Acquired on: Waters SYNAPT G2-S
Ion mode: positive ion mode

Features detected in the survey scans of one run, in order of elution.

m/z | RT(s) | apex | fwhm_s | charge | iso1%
345.169 | 46 | 2.2e3 | 5 | - | -
181.133 | 46 | 1.8e3 | 6 | - | -
195.148 | 46 | 1.6e3 | 5 | - | -
222.111 | 46 | 1.5e3 | 7 | - | -
221.127 | 46 | 1.3e3 | 16 | - | -
179.118 | 46 | 1.3e3 | 12 | - | -
252.124 | 46 | 1.3e3 | 10 | - | -
226.107 | 46 | 1.3e3 | 6 | - | -
147.044 | 46 | 9.1e2 | 17 | - | -
234.113 | 46 | 8.2e2 | 18 | - | -
257.117 | 46 | 7.8e2 | 9 | - | -
244.097 | 46 | 7.8e2 | 10 | - | -
115.054 | 47 | 2.6e3 | 4 | - | -
194.081 | 47 | 2.6e3 | 5 | - | -
165.091 | 47 | 2.6e3 | 6 | - | -
222.149 | 47 | 2.5e3 | 4 | - | -
277.104 | 47 | 2.5e3 | 7 | - | -
186.090 | 47 | 2.5e3 | 9 | - | -
187.147 | 47 | 2.5e3 | 3 | - | -
238.107 | 47 | 2.5e3 | 7 | - | -
163.075 | 47 | 2.5e3 | 6 | - | -
141.070 | 47 | 2.4e3 | 7 | - | -
210.112 | 47 | 2.4e3 | 8 | - | -
161.096 | 47 | 2.3e3 | 6 | - | -
276.125 | 47 | 2.3e3 | 8 | - | -
247.133 | 47 | 2.3e3 | 6 | - | -
151.075 | 47 | 2.3e3 | 6 | - | -
125.059 | 47 | 2.3e3 | 4 | - | -
114.066 | 47 | 2.3e3 | 4 | - | -
236.091 | 47 | 2.1e3 | 11 | - | -
236.129 | 47 | 2.1e3 | 7 | - | -
248.128 | 47 | 2.1e3 | 6 | - | -
194.154 | 47 | 2.1e3 | 5 | - | -
199.146 | 47 | 2.1e3 | 9 | - | -
193.085 | 47 | 2.1e3 | 9 | - | -
264.124 | 47 | 2.1e3 | 3 | - | -
206.118 | 47 | 2.1e3 | 6 | - | -
165.067 | 47 | 2.1e3 | 7 | - | -
185.131 | 47 | 2.1e3 | 5 | - | -
245.153 | 47 | 2.0e3 | 7 | - | -
161.132 | 47 | 2.0e3 | 7 | - | -
189.091 | 47 | 2.0e3 | 8 | - | -
235.169 | 47 | 2.0e3 | 5 | - | -
251.139 | 47 | 2.0e3 | 7 | - | -
193.097 | 47 | 2.0e3 | 4 | - | -
249.148 | 47 | 2.0e3 | 12 | - | -
217.158 | 47 | 2.0e3 | 3 | - | -
224.128 | 47 | 1.9e3 | 14 | - | -
123.080 | 47 | 1.9e3 | 15 | - | -
203.142 | 47 | 1.9e3 | 8 | - | -
201.127 | 47 | 1.9e3 | 7 | - | -
241.155 | 47 | 1.9e3 | 8 | - | -
178.122 | 47 | 1.9e3 | 5 | - | -
261.148 | 47 | 1.9e3 | 8 | - | -
126.091 | 47 | 1.9e3 | 5 | - | -
208.134 | 47 | 1.9e3 | 7 | - | -
203.106 | 47 | 1.9e3 | 7 | - | -
224.091 | 47 | 1.8e3 | 28 | - | -
191.081 | 47 | 1.8e3 | 7 | - | -
144.044 | 47 | 1.8e3 | 4 | - | -
194.117 | 47 | 1.8e3 | 12 | - | -
153.102 | 47 | 1.7e3 | 11 | - | -
227.106 | 47 | 1.7e3 | 5 | - | -
395.204 | 47 | 1.7e3 | 6 | - | -
187.112 | 47 | 1.7e3 | 8 | - | -
219.112 | 47 | 1.6e3 | 9 | - | -
221.116 | 47 | 1.6e3 | 5 | - | -
254.138 | 47 | 1.6e3 | 7 | - | -
167.117 | 47 | 1.6e3 | 8 | - | -
175.112 | 47 | 1.6e3 | 7 | - | -
201.163 | 47 | 1.6e3 | 5 | - | -
149.132 | 47 | 1.5e3 | 9 | - | -
213.160 | 47 | 1.5e3 | 7 | - | -
109.065 | 47 | 1.5e3 | 9 | - | -
125.096 | 47 | 1.5e3 | 16 | - | -
186.058 | 47 | 1.5e3 | 11 | - | -
245.116 | 47 | 1.5e3 | 7 | - | -
177.090 | 47 | 1.5e3 | 14 | - | -
240.123 | 47 | 1.5e3 | 6 | - | -
180.139 | 47 | 1.4e3 | 10 | - | -
117.070 | 47 | 1.4e3 | 10 | - | -
171.115 | 47 | 1.4e3 | 15 | - | -
332.189 | 47 | 1.4e3 | 5 | - | -
306.133 | 47 | 1.4e3 | 10 | - | -
212.127 | 47 | 1.4e3 | 9 | - | -
138.055 | 47 | 1.3e3 | 9 | - | -
135.091 | 47 | 1.3e3 | 11 | - | -
220.108 | 47 | 1.3e3 | 6 | - | -
220.097 | 47 | 1.3e3 | 9 | - | -
218.081 | 47 | 1.3e3 | 12 | - | -
139.112 | 47 | 1.3e3 | 12 | - | -
143.085 | 47 | 1.3e3 | 4 | - | -
294.134 | 47 | 1.3e3 | 9 | - | -
192.065 | 47 | 1.2e3 | 8 | - | -
280.118 | 47 | 1.2e3 | 6 | - | -
152.107 | 47 | 1.2e3 | 5 | - | -
114.091 | 47 | 1.2e3 | 21 | - | -
159.080 | 47 | 1.2e3 | 9 | - | -
152.081 | 47 | 1.2e3 | 7 | - | -
357.151 | 48 | 2.6e3 | 4 | - | -
250.143 | 48 | 2.6e3 | 9 | - | -
135.117 | 48 | 2.5e3 | 6 | - | -
231.113 | 48 | 2.5e3 | 7 | - | -
263.163 | 48 | 2.4e3 | 8 | - | -
195.101 | 48 | 2.4e3 | 6 | - | -
250.092 | 48 | 2.3e3 | 4 | - | -
240.159 | 48 | 2.3e3 | 13 | - | -
217.122 | 48 | 2.2e3 | 6 | - | -
267.140 | 48 | 2.2e3 | 7 | - | -
120.081 | 48 | 2.2e3 | 6 | - | -
207.138 | 48 | 2.1e3 | 7 | - | -
228.159 | 48 | 2.1e3 | 8 | - | -
204.102 | 48 | 2.0e3 | 6 | - | -
167.070 | 48 | 2.0e3 | 6 | - | -
257.128 | 48 | 1.6e3 | 11 | - | -
232.098 | 48 | 1.6e3 | 7 | - | -
293.137 | 48 | 1.3e3 | 10 | - | -
278.175 | 48 | 1.2e3 | 6 | - | -
279.157 | 48 | 1.1e3 | 22 | - | -
255.173 | 48 | 8.4e2 | 7 | - | -
287.128 | 48 | 7.8e2 | 5 | - | -
376.220 | 49 | 2.6e3 | 4 | - | -
223.107 | 49 | 2.5e3 | 9 | - | -
238.143 | 49 | 2.0e3 | 13 | - | -
251.149 | 49 | 2.0e3 | 12 | - | -
425.155 | 49 | 2.0e3 | 4 | - | -
297.144 | 49 | 1.9e3 | 7 | - | -
377.152 | 49 | 1.9e3 | 6 | - | -
254.174 | 49 | 1.7e3 | 6 | - | -
198.112 | 49 | 1.2e3 | 24 | - | -
396.236 | 49 | 1.2e3 | 10 | - | -
280.153 | 49 | 1.2e3 | 16 | - | -
263.139 | 49 | 9.6e2 | 21 | - | -
128.070 | 49 | 9.3e2 | 27 | - | -
210.149 | 49 | 8.4e2 | 19 | - | -
293.184 | 49 | 6.5e2 | 8 | - | -
224.164 | 49 | 6.3e2 | 23 | - | -
370.220 | 51 | 2.4e3 | 5 | - | -
342.227 | 51 | 2.2e3 | 5 | - | -
495.051 | 51 | 1.7e3 | 4 | - | -
279.136 | 51 | 9.0e2 | 5 | - | -
109.076 | 51 | 8.7e2 | 22 | - | -
143.034 | 51 | 6.0e2 | 18 | - | -
213.123 | 52 | 2.4e3 | 26 | - | -
142.068 | 52 | 2.2e3 | 5 | - | -
288.179 | 52 | 2.1e3 | 5 | - | -
325.149 | 52 | 1.9e3 | 5 | - | -
315.227 | 52 | 1.7e3 | 7 | - | -
461.107 | 52 | 1.2e3 | 5 | - | -
287.091 | 52 | 1.1e3 | 6 | - | -
516.296 | 52 | 5.0e2 | 5 | - | -
199.143 | 52 | 4.8e2 | 8 | - | -
123.064 | 52 | 4.6e2 | 17 | - | -
242.138 | 53 | 2.3e3 | 13 | - | -
200.164 | 53 | 1.2e3 | 18 | - | -
328.208 | 53 | 9.7e2 | 12 | - | -
480.274 | 53 | 5.5e2 | 5 | - | -
315.101 | 53 | 4.7e2 | 6 | - | -
302.195 | 53 | 4.7e2 | 8 | - | -
253.155 | 54 | 2.1e3 | 25 | - | -
271.096 | 54 | 1.2e3 | 7 | - | -
265.123 | 54 | 6.3e2 | 7 | - | -
324.188 | 54 | 6.1e2 | 5 | - | -
281.149 | 55 | 2.5e3 | 15 | 1 | 21
181.122 | 55 | 2.1e3 | 14 | - | -
185.093 | 55 | 1.3e3 | 16 | - | -
148.112 | 55 | 5.7e2 | 12 | - | -
186.112 | 56 | 8.5e2 | 12 | - | -
172.076 | 56 | 5.6e2 | 22 | - | -
156.065 | 57 | 1.1e3 | 43 | - | -
195.100 | 57 | 6.2e2 | 5 | - | -
168.102 | 59 | 7.7e2 | 8 | - | -
286.110 | 59 | 5.2e2 | 8 | - | -
309.144 | 60 | 1.9e3 | 13 | - | -
251.102 | 60 | 1.1e3 | 16 | - | -
132.052 | 60 | 9.9e2 | 16 | - | -
341.926 | 60 | 9.7e2 | 18 | - | -
298.146 | 60 | 5.9e2 | 13 | - | -
272.062 | 60 | 4.7e2 | 9 | - | -
135.055 | 61 | 8.3e2 | 18 | - | -
261.124 | 61 | 6.3e2 | 4 | - | -
340.948 | 61 | 4.8e2 | 10 | - | -
163.086 | 62 | 1.6e3 | 14 | - | -
209.091 | 62 | 9.1e2 | 21 | - | -
432.278 | 62 | 8.1e2 | 5 | - | -
244.028 | 62 | 7.7e2 | 30 | - | -
224.066 | 62 | 5.9e2 | 28 | - | -
169.068 | 62 | 5.4e2 | 17 | - | -
214.126 | 62 | 5.2e2 | 12 | - | -
246.113 | 62 | 5.2e2 | 6 | - | -
486.502 | 63 | 1.9e3 | 15 | - | -
834.238 | 63 | 1.8e3 | 12 | 1 | 60
325.952 | 63 | 1.4e3 | 13 | - | -
300.918 | 63 | 1.1e3 | 16 | - | -
255.134 | 63 | 1.0e3 | 19 | - | -
355.070 | 63 | 9.0e2 | 6 | - | -
121.076 | 63 | 8.5e2 | 14 | - | -
126.055 | 63 | 8.3e2 | 20 | - | -
762.216 | 63 | 7.3e2 | 10 | - | -
267.143 | 63 | 5.5e2 | 7 | - | -
268.970 | 63 | 5.3e2 | 5 | - | -
220.097 | 63 | 5.2e2 | 6 | - | -
459.474 | 64 | 1.1e3 | 15 | - | -
388.392 | 64 | 6.5e2 | 10 | - | -
254.138 | 64 | 6.4e2 | 15 | - | -
262.108 | 64 | 5.8e2 | 9 | - | -
536.163 | 65 | 1.2e3 | 11 | 1 | 51
125.047 | 65 | 1.2e3 | 20 | - | -
247.107 | 65 | 7.7e2 | 22 | - | -
284.943 | 65 | 7.3e2 | 12 | - | -
240.098 | 65 | 5.5e2 | 7 | - | -
133.075 | 65 | 5.1e2 | 15 | - | -
313.131 | 67 | 7.5e2 | 27 | - | -
252.107 | 67 | 7.0e2 | 18 | - | -
320.110 | 67 | 5.8e2 | 13 | - | -
177.065 | 67 | 5.3e2 | 17 | - | -
136.087 | 68 | 2.3e3 | 35 | - | -
112.087 | 68 | 2.3e3 | 26 | - | -
308.125 | 68 | 2.3e3 | 26 | - | -
250.093 | 68 | 1.7e3 | 11 | - | -
237.123 | 68 | 1.6e3 | 23 | - | -
396.085 | 68 | 1.5e3 | 5 | - | -
267.134 | 68 | 1.2e3 | 15 | - | -
155.117 | 68 | 1.2e3 | 17 | - | -
397.145 | 68 | 9.9e2 | 21 | - | -
485.082 | 68 | 8.0e2 | 17 | - | -
185.100 | 68 | 7.9e2 | 16 | - | -
439.172 | 68 | 7.0e2 | 32 | - | -
261.121 | 68 | 7.0e2 | 7 | - | -
380.093 | 68 | 7.0e2 | 16 | - | -
295.112 | 68 | 6.7e2 | 18 | - | -
550.624 | 68 | 6.4e2 | 18 | - | -
337.161 | 68 | 4.7e2 | 17 | - | -
250.044 | 69 | 1.5e3 | 18 | - | -
509.045 | 69 | 1.5e3 | 11 | - | -
252.084 | 69 | 1.2e3 | 28 | - | -
331.125 | 69 | 8.3e2 | 27 | - | -
339.083 | 69 | 7.6e2 | 28 | - | -
497.148 | 69 | 6.8e2 | 14 | - | -
164.081 | 69 | 6.7e2 | 23 | - | -
426.156 | 69 | 6.5e2 | 6 | - | -
218.079 | 69 | 6.5e2 | 20 | - | -
396.068 | 69 | 6.4e2 | 30 | - | -
350.083 | 69 | 6.1e2 | 25 | - | -
314.039 | 69 | 5.8e2 | 11 | - | -
375.098 | 69 | 5.1e2 | 8 | - | -
423.139 | 69 | 4.9e2 | 9 | - | -
249.123 | 69 | 4.6e2 | 9 | - | -
385.088 | 70 | 1.8e3 | 7 | - | -
324.120 | 70 | 1.8e3 | 27 | - | -
172.040 | 70 | 1.7e3 | 16 | - | -
146.071 | 70 | 1.5e3 | 13 | - | -
280.094 | 70 | 1.5e3 | 30 | - | -
449.100 | 70 | 1.4e3 | 22 | - | -
197.092 | 70 | 1.1e3 | 15 | - | -
212.091 | 70 | 1.1e3 | 28 | - | -
142.097 | 70 | 1.1e3 | 33 | - | -
345.130 | 70 | 1.0e3 | 11 | - | -
248.113 | 70 | 9.7e2 | 23 | - | -
346.081 | 70 | 9.6e2 | 23 | - | -
397.089 | 70 | 9.2e2 | 14 | - | -
126.066 | 70 | 8.8e2 | 33 | - | -
185.080 | 70 | 7.8e2 | 8 | - | -
330.013 | 70 | 7.8e2 | 10 | - | -
323.109 | 70 | 7.7e2 | 30 | - | -
106.065 | 70 | 6.8e2 | 17 | - | -
401.121 | 70 | 5.9e2 | 20 | - | -
311.146 | 70 | 5.8e2 | 12 | - | -
315.139 | 70 | 5.5e2 | 17 | - | -
714.110 | 70 | 5.2e2 | 13 | - | -
116.070 | 70 | 4.8e2 | 21 | - | -
160.096 | 71 | 2.6e3 | 17 | - | -
182.080 | 71 | 2.5e3 | 16 | - | -
294.109 | 71 | 2.2e3 | 26 | - | -
230.079 | 71 | 1.9e3 | 29 | - | -
319.105 | 71 | 1.9e3 | 11 | - | -
403.134 | 71 | 1.9e3 | 21 | - | -
345.166 | 71 | 1.7e3 | 16 | - | -
387.161 | 71 | 1.7e3 | 24 | - | -
304.060 | 71 | 1.5e3 | 21 | - | -
493.073 | 71 | 1.2e3 | 7 | - | -
253.061 | 71 | 1.2e3 | 14 | - | -
349.136 | 71 | 1.2e3 | 23 | - | -
330.107 | 71 | 9.2e2 | 22 | - | -
399.103 | 71 | 9.2e2 | 22 | - | -
113.071 | 71 | 9.1e2 | 24 | - | -
296.127 | 71 | 8.8e2 | 11 | - | -
343.150 | 71 | 8.4e2 | 20 | - | -
397.124 | 71 | 8.4e2 | 14 | - | -
326.101 | 71 | 8.2e2 | 5 | - | -
654.173 | 71 | 7.4e2 | 11 | - | -
178.097 | 71 | 7.2e2 | 34 | - | -
483.159 | 71 | 6.3e2 | 13 | - | -
347.163 | 71 | 6.1e2 | 11 | - | -
248.099 | 71 | 5.2e2 | 8 | - | -
371.166 | 71 | 4.8e2 | 8 | - | -
169.133 | 71 | 4.7e2 | 4 | - | -
269.036 | 71 | 4.6e2 | 10 | - | -
343.114 | 72 | 2.1e3 | 7 | - | -
253.118 | 72 | 1.8e3 | 21 | - | -
371.073 | 72 | 1.8e3 | 25 | - | -
369.114 | 72 | 1.7e3 | 10 | - | -
226.068 | 72 | 1.5e3 | 27 | - | -
265.079 | 72 | 1.3e3 | 10 | - | -
254.101 | 72 | 1.2e3 | 19 | - | -
429.186 | 72 | 1.1e3 | 8 | - | -
341.062 | 72 | 9.3e2 | 23 | - | -
525.020 | 72 | 9.1e2 | 9 | - | -
311.124 | 72 | 8.4e2 | 24 | - | -
486.116 | 72 | 7.9e2 | 9 | - | -
451.116 | 72 | 7.6e2 | 29 | - | -
471.081 | 72 | 7.5e2 | 17 | - | -
387.140 | 72 | 6.9e2 | 13 | - | -
221.092 | 72 | 6.8e2 | 38 | - | -
396.236 | 72 | 6.7e2 | 23 | - | -
487.055 | 72 | 6.7e2 | 17 | - | -
281.053 | 72 | 6.0e2 | 7 | - | -
277.119 | 72 | 5.5e2 | 14 | - | -
327.140 | 73 | 2.1e3 | 9 | - | -
355.098 | 73 | 2.0e3 | 26 | 1 | 37
417.132 | 73 | 1.1e3 | 27 | - | -
373.124 | 73 | 1.1e3 | 13 | - | -
157.097 | 73 | 9.7e2 | 27 | - | -
302.064 | 73 | 8.9e2 | 12 | - | -
309.179 | 73 | 8.4e2 | 10 | - | -
275.125 | 73 | 8.4e2 | 31 | - | -
327.177 | 73 | 8.3e2 | 13 | - | -
355.077 | 73 | 8.0e2 | 11 | - | -
285.062 | 73 | 7.7e2 | 17 | - | -
284.008 | 73 | 7.7e2 | 21 | - | -
322.105 | 73 | 7.1e2 | 24 | - | -
346.169 | 73 | 6.8e2 | 13 | - | -
229.065 | 73 | 6.8e2 | 26 | - | -
289.057 | 73 | 6.3e2 | 8 | - | -
268.034 | 73 | 6.2e2 | 26 | - | -
273.059 | 73 | 5.3e2 | 21 | - | -
228.122 | 74 | 1.4e3 | 30 | - | -
289.032 | 74 | 1.2e3 | 16 | - | -
339.104 | 74 | 1.1e3 | 8 | - | -
371.145 | 74 | 1.1e3 | 9 | - | -
413.213 | 74 | 7.8e2 | 10 | - | -
198.076 | 74 | 7.2e2 | 24 | - | -
330.195 | 74 | 6.8e2 | 22 | - | -
231.081 | 74 | 6.3e2 | 7 | - | -
250.023 | 74 | 5.3e2 | 12 | - | -
347.100 | 74 | 5.1e2 | 14 | - | -
291.099 | 74 | 4.9e2 | 11 | - | -
161.071 | 74 | 4.7e2 | 9 | - | -
311.106 | 74 | 4.6e2 | 14 | - | -
355.170 | 75 | 9.5e2 | 13 | - | -
265.119 | 75 | 9.0e2 | 24 | - | -
286.050 | 75 | 8.3e2 | 23 | - | -
419.147 | 75 | 6.9e2 | 13 | - | -
472.099 | 75 | 6.8e2 | 17 | - | -
383.129 | 75 | 6.5e2 | 22 | - | -
427.171 | 76 | 1.5e3 | 22 | - | -
365.110 | 76 | 1.5e3 | 23 | - | -
156.084 | 76 | 1.0e3 | 11 | - | -
314.041 | 76 | 6.4e2 | 13 | - | -
389.119 | 76 | 4.8e2 | 17 | - | -
247.139 | 76 | 4.7e2 | 7 | - | -
120.055 | 77 | 1.9e3 | 17 | - | -
325.088 | 77 | 1.7e3 | 25 | - | -
317.094 | 77 | 7.4e2 | 10 | - | -
231.112 | 77 | 6.6e2 | 11 | - | -
335.123 | 77 | 6.0e2 | 11 | - | -
201.125 | 77 | 5.2e2 | 8 | - | -
285.114 | 77 | 5.0e2 | 22 | - | -
306.074 | 77 | 4.8e2 | 18 | - | -
223.144 | 77 | 4.7e2 | 22 | - | -
367.078 | 78 | 1.8e3 | 10 | - | -
187.123 | 78 | 8.7e2 | 8 | - | -
307.089 | 78 | 5.9e2 | 15 | - | -
180.138 | 78 | 5.6e2 | 9 | - | -
345.187 | 78 | 5.5e2 | 12 | - | -
292.059 | 78 | 5.0e2 | 17 | - | -
251.149 | 79 | 1.6e3 | 12 | - | -
351.104 | 79 | 1.6e3 | 13 | - | -
272.092 | 79 | 8.9e2 | 32 | - | -
381.130 | 79 | 8.3e2 | 10 | - | -
251.103 | 79 | 5.7e2 | 4 | - | -
373.146 | 79 | 4.7e2 | 5 | - | -
243.065 | 80 | 9.2e2 | 6 | - | -
285.134 | 80 | 6.9e2 | 16 | - | -
267.077 | 81 | 1.8e3 | 26 | - | -
134.071 | 81 | 1.8e3 | 21 | - | -
283.051 | 81 | 1.5e3 | 23 | - | -
309.109 | 81 | 1.5e3 | 21 | - | -
429.147 | 81 | 5.0e2 | 11 | - | -
300.084 | 83 | 1.2e3 | 23 | - | -
242.102 | 83 | 1.0e3 | 27 | - | -
313.087 | 83 | 6.3e2 | 15 | - | -
212.103 | 84 | 2.3e3 | 5 | - | -
253.155 | 84 | 1.2e3 | 11 | - | -
155.101 | 84 | 1.1e3 | 8 | - | -
497.151 | 84 | 5.6e2 | 11 | - | -
248.102 | 85 | 1.8e3 | 11 | - | -
170.092 | 85 | 1.7e3 | 14 | - | -
152.082 | 85 | 7.4e2 | 36 | - | -
144.102 | 85 | 6.2e2 | 15 | - | -
